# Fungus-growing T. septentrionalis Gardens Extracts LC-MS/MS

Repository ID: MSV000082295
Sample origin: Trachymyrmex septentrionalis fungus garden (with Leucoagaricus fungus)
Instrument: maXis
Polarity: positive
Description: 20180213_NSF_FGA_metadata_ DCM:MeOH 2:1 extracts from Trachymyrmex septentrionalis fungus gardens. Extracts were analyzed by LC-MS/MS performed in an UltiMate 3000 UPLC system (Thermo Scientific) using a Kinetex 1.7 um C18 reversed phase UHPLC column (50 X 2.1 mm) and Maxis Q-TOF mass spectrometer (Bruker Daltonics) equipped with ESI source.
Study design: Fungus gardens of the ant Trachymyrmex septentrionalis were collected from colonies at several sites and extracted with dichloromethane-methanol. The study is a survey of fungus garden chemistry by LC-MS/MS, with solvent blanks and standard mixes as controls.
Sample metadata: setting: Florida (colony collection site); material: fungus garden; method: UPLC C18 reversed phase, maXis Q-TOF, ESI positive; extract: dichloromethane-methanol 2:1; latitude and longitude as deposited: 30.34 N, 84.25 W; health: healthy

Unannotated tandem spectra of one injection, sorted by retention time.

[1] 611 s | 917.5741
332.1853 16
362.2234 16
411.2314 15
547.2230 21
551.2611 100
552.2735 94
553.2825 34
639.2720 42
830.5783 33
917.5804 35

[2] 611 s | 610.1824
149.0413 20
221.0807 18
239.0953 43
267.0005 43
281.0505 41
285.0094 31
299.0612 31
355.0695 100
356.0686 29
357.0672 23

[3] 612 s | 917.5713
546.2496 12
551.2639 100
551.5391 12
552.2696 64
553.2821 24
601.5259 13
639.2748 19
640.2736 29
831.5746 14
917.5671 17

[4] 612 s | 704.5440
190.1217 68
245.1166 36
286.1434 99
304.1549 75
322.1669 100
323.1677 31
350.1606 66
434.2889 68
462.2871 47
704.5424 63

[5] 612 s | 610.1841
147.0654 48
221.0837 35
239.0943 31
266.9966 39
281.0482 64
285.0103 63
299.0556 31
355.0667 100
356.0711 45
400.9897 27

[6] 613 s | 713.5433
179.1274 13
206.2000 13
221.0470 15
269.1901 16
407.3388 15
433.3070 100
434.3150 25
601.5192 14
693.6584 17
713.5360 20

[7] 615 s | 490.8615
119.0866 66
169.0406 68
172.0377 81
186.0179 68
197.0464 76
215.0393 75
335.1675 82
335.2047 74
336.1573 66
340.3011 100

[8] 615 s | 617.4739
238.1802 15
275.1224 16
477.9995 33
540.0088 27
540.2551 18
558.0215 20
614.4364 16
615.4437 16
615.5526 16
617.4664 100

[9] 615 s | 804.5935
179.1761 15
233.0237 14
493.3911 16
501.0825 15
604.4685 15
617.3848 15
648.4864 14
693.4420 13
757.6879 13
804.5940 100

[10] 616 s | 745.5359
335.2131 19
423.3219 18
433.3085 100
434.3122 28
451.3210 18
657.4455 71
659.4529 21
710.4929 16
728.5286 18
745.5405 19

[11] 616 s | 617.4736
133.1024 30
209.1931 30
210.0180 28
281.1763 31
450.2861 27
477.9999 28
505.3523 34
540.0164 58
553.3949 33
617.4744 100

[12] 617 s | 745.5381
97.0786 15
335.2133 19
353.2558 14
433.3073 100
434.3060 41
451.3122 18
492.3164 17
615.3928 21
657.4556 40
745.5421 33

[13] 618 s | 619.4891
269.9312 10
351.9614 14
413.9742 13
415.9729 13
455.9893 19
475.9856 21
477.9890 36
540.0031 100
558.0203 41
619.4913 29

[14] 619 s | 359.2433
115.9678 21
313.1861 13
357.2616 9
359.2398 100

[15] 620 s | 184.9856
116.9718 35
117.0209 16
117.9775 15
118.9678 63
126.9663 100
128.9623 37
129.9728 19
157.0663 12
167.1176 16
169.1114 15

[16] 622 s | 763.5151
101.0710 100
157.1088 8
495.2813 6
542.9367 5
551.3343 6
607.3858 6
608.2449 7
664.3048 9
664.4393 6
665.3013 8

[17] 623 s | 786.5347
123.0933 7
124.0857 100
125.0829 17
495.2621 25
496.2745 9
551.3270 35
607.3950 21
608.3918 14
663.4619 21
664.4592 7

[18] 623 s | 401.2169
117.9584 25
147.1172 23
246.0861 22
262.0562 20
350.9738 21
352.6775 100
353.1811 42
353.6790 53
354.1846 29
354.6734 32

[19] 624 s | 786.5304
123.0890 12
124.0853 100
125.0814 19
495.2639 15
496.2646 13
551.3318 15
552.3361 12
607.3927 14
608.3939 13
664.4637 11

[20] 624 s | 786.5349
124.0873 100
125.0783 30
126.0883 12
495.2616 13
496.2686 12
551.3298 21
607.3917 23
609.4324 11
663.4537 12
782.8780 11

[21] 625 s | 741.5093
95.0886 16
217.0477 11
260.0474 8
301.1797 9
370.2625 9
692.0573 9
737.6046 9
739.0701 8
739.3006 10
741.5096 100

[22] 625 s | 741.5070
140.9962 9
189.1650 13
259.1676 8
337.2510 8
499.3656 10
685.4548 10
738.5002 9
739.6423 11
739.8184 14
741.4990 100

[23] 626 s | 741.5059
148.0759 9
253.1323 8
258.1393 12
297.1145 6
308.1534 8
341.2559 8
518.4688 8
615.3887 6
686.8029 8
741.5115 100

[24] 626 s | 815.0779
149.0849 20
151.0863 19
151.1028 12
211.0979 15
235.1384 13
327.3026 15
593.3397 14
602.5048 14
811.6293 15
815.0739 100

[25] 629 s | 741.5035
195.0154 3
243.0692 5
246.0671 4
370.2448 3
393.1094 4
437.1867 4
447.2866 4
589.2620 3
625.4047 3
741.5099 100

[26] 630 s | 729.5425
319.2195 5
433.3069 52
434.3056 11
685.4377 100
686.3354 5
686.4432 71
687.4435 11
727.4568 5
727.5370 9
729.5410 37

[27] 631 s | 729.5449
101.0716 8
319.2252 10
433.3066 19
434.3187 12
685.4403 100
686.4374 99
687.4408 35
688.4489 9
727.4818 10
729.5521 15

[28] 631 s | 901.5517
109.1096 14
319.2122 12
322.2399 12
563.2261 35
564.2266 34
565.2361 13
622.2364 29
623.2416 100
624.2492 33
901.5493 55

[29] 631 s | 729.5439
318.2066 8
393.1637 8
433.3089 53
434.3245 10
435.3168 7
685.4356 100
686.4401 73
687.4545 14
727.4777 8
729.5401 28

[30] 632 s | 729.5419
121.9545 10
319.2257 27
433.3100 100
434.3141 12
685.4314 74
686.4418 65
687.4479 20
727.4672 13
727.9610 10
729.5461 30

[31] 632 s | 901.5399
133.9755 21
179.0985 15
563.2262 35
564.2233 21
564.2576 15
606.2315 12
622.2492 28
623.2533 100
792.5167 12
882.6418 18

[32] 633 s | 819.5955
157.0783 9
209.0384 9
337.1816 11
339.2015 10
538.2455 9
689.4882 10
705.4544 19
707.4698 15
817.5807 50
819.5911 100

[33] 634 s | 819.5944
150.1069 11
217.0497 10
334.1680 11
423.2355 9
475.3549 10
523.1888 11
707.4782 18
816.1357 9
817.5919 40
819.6042 100

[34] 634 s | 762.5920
221.1323 14
278.1356 18
336.2441 13
494.3350 16
551.3928 13
606.4700 22
607.4563 22
692.9888 15
759.1616 26
762.5878 100

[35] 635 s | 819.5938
147.1139 7
239.0959 10
323.2984 7
327.0910 9
593.3267 12
707.4688 11
708.4814 9
740.2999 8
817.5978 18
819.5961 100

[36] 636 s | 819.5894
174.9862 11
268.2022 11
375.2045 9
386.1747 10
538.2493 9
595.3501 9
707.4761 12
744.2272 10
817.5731 17
819.5927 100

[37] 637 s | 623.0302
351.9623 18
393.9665 22
413.9727 13
415.9778 16
455.9943 11
475.9939 26
477.9951 36
540.0065 86
558.0247 30
623.0309 100

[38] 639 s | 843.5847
215.9886 23
255.2081 19
298.2412 28
321.2330 15
387.1650 17
499.2886 17
609.2715 14
639.4592 13
840.7327 15
843.5854 100

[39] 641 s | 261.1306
137.0568 8
173.1102 11
184.1068 12
202.8667 7
231.8954 12
261.1279 100

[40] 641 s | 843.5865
181.1287 7
330.2323 9
422.2457 9
439.3842 9
661.4499 8
718.6606 8
759.5782 10
767.5178 8
806.4705 8
843.5934 100

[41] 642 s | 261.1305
120.9862 19
189.1196 5
202.1270 9
204.1438 8
205.1209 6
230.8772 10
256.8952 12
259.1170 11
261.1299 100

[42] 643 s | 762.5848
135.1173 8
352.1367 14
420.2724 10
437.2720 10
494.3323 17
538.3449 17
606.4605 13
650.4633 39
651.4506 12
762.5820 100

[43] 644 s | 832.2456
147.0621 29
221.0820 51
282.0659 25
285.0111 27
285.0938 21
299.0609 52
355.0710 100
356.0802 26
415.0286 22
504.1077 25

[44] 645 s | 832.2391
221.0834 26
281.0533 40
299.0581 53
355.0376 30
355.0692 100
356.0633 50
359.0318 22
417.0297 22
503.1021 20
719.4752 19

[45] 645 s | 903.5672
460.2400 24
520.2576 34
549.2567 30
606.2818 37
623.2539 33
624.2568 30
794.9246 20
885.5450 43
886.5554 62
903.5674 100

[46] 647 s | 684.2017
221.0850 74
222.0878 31
225.0422 53
239.0965 62
285.0064 49
341.0180 64
342.0171 62
355.0681 82
359.0249 100
429.0899 47

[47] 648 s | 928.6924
333.2109 14
334.2135 13
574.9294 12
649.4408 15
846.0088 13
925.5421 18
925.6956 13
926.5542 13
926.6799 13
928.6863 100

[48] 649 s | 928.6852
355.0690 9
362.1497 8
363.1717 8
364.1834 7
868.6446 11
925.5519 13
926.5609 12
926.6384 13
926.6724 16
928.6913 100

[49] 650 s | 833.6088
147.0634 9
239.0948 19
267.0880 21
285.0995 8
355.0629 14
356.0719 14
633.4606 8
652.6161 9
831.6017 24
833.6117 100

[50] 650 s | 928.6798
121.1010 23
362.1664 17
555.1957 15
604.5319 20
924.7365 16
925.5349 19
926.5651 19
926.6218 16
926.6910 44
928.6736 100

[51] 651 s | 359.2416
157.9772 16
185.1204 15
233.8486 10
271.9461 15
359.2403 100

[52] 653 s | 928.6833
163.1440 19
226.9440 15
290.1637 16
335.1700 18
632.5426 19
683.2629 15
817.5784 24
868.6654 18
926.6722 21
928.6893 100

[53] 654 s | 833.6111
249.0727 9
265.0660 11
267.0844 15
285.0983 15
355.0721 7
719.4661 8
721.4871 8
771.3084 6
831.5726 8
833.6062 100

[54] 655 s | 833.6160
189.0293 10
221.0798 17
249.0741 26
267.0852 32
285.0715 9
285.0997 13
379.2155 10
661.4662 11
831.6088 29
833.6190 100

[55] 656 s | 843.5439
233.0823 16
391.2854 18
503.2474 41
504.2391 20
522.2736 18
565.2519 100
566.2493 45
567.2479 16
841.6327 17
843.5464 19

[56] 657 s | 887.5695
272.9754 5
492.9527 6
533.2710 6
575.2568 7
592.2703 7
593.2790 8
594.2759 5
607.2813 4
809.4474 4
887.5660 100

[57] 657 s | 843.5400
430.9718 12
503.2397 52
504.2399 16
521.2546 35
565.2407 100
566.2529 42
626.3208 12
840.6178 28
841.6131 18
841.6678 18

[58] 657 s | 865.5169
129.9858 18
158.9826 14
244.1320 15
321.1400 20
511.1653 13
587.2230 100
587.2687 14
588.2257 26
862.6274 16
865.5201 13

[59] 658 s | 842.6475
136.9938 11
503.2468 54
504.2455 18
521.2434 19
565.2449 65
565.2993 12
566.2449 48
728.4880 13
840.6303 37
842.6476 100

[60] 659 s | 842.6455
491.2155 9
503.2448 8
503.2704 10
504.2456 7
505.2120 7
565.2441 36
566.2562 11
730.5362 8
840.6373 15
842.6498 100
